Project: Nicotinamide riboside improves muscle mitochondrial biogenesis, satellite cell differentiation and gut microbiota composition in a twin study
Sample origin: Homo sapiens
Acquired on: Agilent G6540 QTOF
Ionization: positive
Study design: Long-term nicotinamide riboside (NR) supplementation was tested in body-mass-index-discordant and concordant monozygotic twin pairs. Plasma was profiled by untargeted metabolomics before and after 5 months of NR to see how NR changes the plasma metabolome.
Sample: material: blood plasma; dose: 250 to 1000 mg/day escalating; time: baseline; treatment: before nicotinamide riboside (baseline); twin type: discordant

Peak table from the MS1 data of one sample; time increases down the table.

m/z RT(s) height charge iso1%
297.246 727 4.8e2 - -
708.508 727 4.3e2 - -
141.066 727 4.1e2 - -
183.988 727 7.1e2 - -
111.091 727 5.4e2 - -
176.084 727 4.9e2 - -
208.134 727 4.4e2 - -
422.346 728 5.6e2 - -
180.990 728 4.9e2 - -
206.189 728 4.5e2 - -
711.211 728 6.0e2 - -
227.173 729 1.6e3 - -
333.300 729 1.1e3 - -
164.143 729 7.2e2 - -
243.134 729 6.6e2 - -
494.811 730 6.9e2 - -
133.077 730 6.3e2 - -
197.128 730 4.6e2 - -
566.568 730 5.2e2 - -
318.025 730 5.0e2 - -
216.196 731 6.3e2 - -
172.132 731 6.3e2 - -
344.226 731 6.0e2 - -
211.143 731 4.6e2 - -
440.387 731 4.3e2 - -
498.401 731 4.2e2 - -
156.113 732 4.6e2 - -
453.349 732 4.2e2 - -
378.325 732 8.6e2 - -
484.387 732 5.4e2 - -
244.264 732 4.2e2 - -
169.128 733 5.8e2 - -
306.278 733 5.5e2 - -
185.164 733 5.1e2 - -
188.126 733 4.1e2 - -
224.128 733 7.0e2 - -
703.536 733 6.3e2 - -
202.179 733 5.4e2 - -
126.054 733 4.9e2 - -
115.087 733 4.9e2 - -
121.089 733 4.0e2 - -
251.183 734 7.4e2 - -
199.180 734 5.5e2 - -
150.076 734 4.6e2 - -
183.101 734 4.5e2 - -
629.499 734 4.2e2 - -
313.330 734 4.2e2 - -
256.175 735 6.9e2 - -
226.121 735 5.7e2 - -
228.231 735 5.4e2 - -
141.101 735 4.9e2 - -
211.175 735 4.8e2 - -
606.388 735 4.2e2 - -
528.434 735 6.5e2 - -
133.085 736 5.0e2 - -
227.170 736 1.8e3 - -
208.168 736 4.6e2 - -
235.131 736 4.4e2 - -
230.176 737 6.9e2 - -
272.257 737 5.1e2 - -
167.154 737 4.6e2 - -
239.149 738 1.3e3 - -
243.209 738 7.5e2 - -
262.252 738 6.3e2 - -
209.160 738 6.1e2 - -
344.231 738 5.9e2 - -
396.332 738 5.6e2 - -
438.340 738 4.7e2 - -
89.061 738 4.3e2 - -
166.123 738 4.2e2 - -
97.968 738 6.7e2 - -
421.352 738 4.4e2 - -
111.091 739 8.2e2 - -
225.125 739 4.4e2 - -
213.143 739 9.0e2 - -
679.508 739 6.0e2 - -
153.101 739 5.0e2 - -
155.128 740 6.7e2 - -
344.227 740 5.4e2 - -
294.248 740 4.7e2 - -
484.387 740 4.7e2 - -
394.314 741 4.4e2 - -
121.088 741 4.3e2 - -
282.278 741 1.1e3 - -
243.135 741 9.7e2 - -
283.177 741 6.5e2 - -
585.472 743 5.2e2 - -
290.283 743 6.8e2 - -
440.382 743 5.9e2 - -
196.151 743 5.6e2 - -
142.096 744 6.2e2 - -
126.109 744 6.4e2 - -
211.167 744 5.4e2 - -
673.528 744 4.4e2 - -
208.170 745 4.6e2 - -
528.408 746 4.8e2 - -
224.175 746 4.2e2 - -
185.166 746 4.1e2 - -
183.147 746 4.1e2 - -
631.395 746 8.6e2 - -
244.262 746 4.9e2 - -
165.112 746 4.6e2 - -
326.342 747 1.2e3 - -
620.381 747 9.4e2 - -
350.295 747 4.1e2 - -
